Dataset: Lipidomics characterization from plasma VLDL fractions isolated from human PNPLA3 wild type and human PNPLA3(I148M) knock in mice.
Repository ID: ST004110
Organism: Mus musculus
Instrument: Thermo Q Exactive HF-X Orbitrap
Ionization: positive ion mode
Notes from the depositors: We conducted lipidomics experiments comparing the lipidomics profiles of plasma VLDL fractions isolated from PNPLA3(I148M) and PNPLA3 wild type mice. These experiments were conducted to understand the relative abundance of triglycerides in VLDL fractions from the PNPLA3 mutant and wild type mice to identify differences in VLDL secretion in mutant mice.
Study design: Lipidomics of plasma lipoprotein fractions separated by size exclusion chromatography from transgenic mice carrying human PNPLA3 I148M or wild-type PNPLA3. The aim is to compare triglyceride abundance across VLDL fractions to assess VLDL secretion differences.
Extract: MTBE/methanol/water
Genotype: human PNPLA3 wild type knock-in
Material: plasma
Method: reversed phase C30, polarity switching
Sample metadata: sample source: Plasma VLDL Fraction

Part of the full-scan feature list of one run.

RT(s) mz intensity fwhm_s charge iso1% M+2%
1263 285.131 8.5e5 18 - - -
1263 852.684 6.3e5 8 - - -
1264 929.758 2.2e6 7 1 58 20
1264 995.840 1.3e6 9 1 77 31
1264 953.758 7.1e5 5 - - -
1264 924.802 1.9e7 9 1 66 -
1264 912.802 7.5e5 11 1 76 -
1264 310.235 5.3e5 25 - - -
1265 903.742 3.6e6 5 1 62 -
1266 898.787 3.1e7 6 1 66 -
1266 969.824 2.1e6 5 1 62 -
1267 950.816 4.1e6 15 1 71 28
1267 647.627 5.4e5 21 - - -
1268 872.771 8.4e6 6 1 55 -
1268 438.379 2.0e6 679 - - -
1268 943.805 5.1e5 3 - - -
1269 900.836 1.8e7 3 1 60 18
1269 850.728 1.5e6 6 1 68 22
1269 882.826 1.4e6 6 1 62 -
1269 207.702 1.1e6 6 - - -
1269 896.842 9.2e5 6 - - -
1269 986.907 7.1e5 5 1 81 -
1270 829.799 2.7e8 6 1 56 17
1270 828.793 1.7e7 6 - - -
1270 834.754 1.5e7 6 1 56 17
1270 207.445 2.6e6 6 2 17 -
1270 207.451 1.9e6 6 2 20 -
1270 856.809 1.6e6 6 1 70 27
1270 207.696 1.5e6 6 - - -
1270 885.824 1.5e6 5 1 46 -
1270 871.846 1.1e6 5 - - -
1270 897.840 1.0e6 5 - - -
1270 833.747 9.7e5 6 - - -
1270 870.828 5.0e5 4 - - -
1271 570.547 4.6e6 6 1 40 -
1271 523.472 1.7e6 6 1 39 -
1271 872.842 1.7e6 6 1 66 -
1271 250.988 1.3e6 340 - - -
1271 899.832 1.3e6 3 - - -
1271 827.787 6.4e5 4 - - -
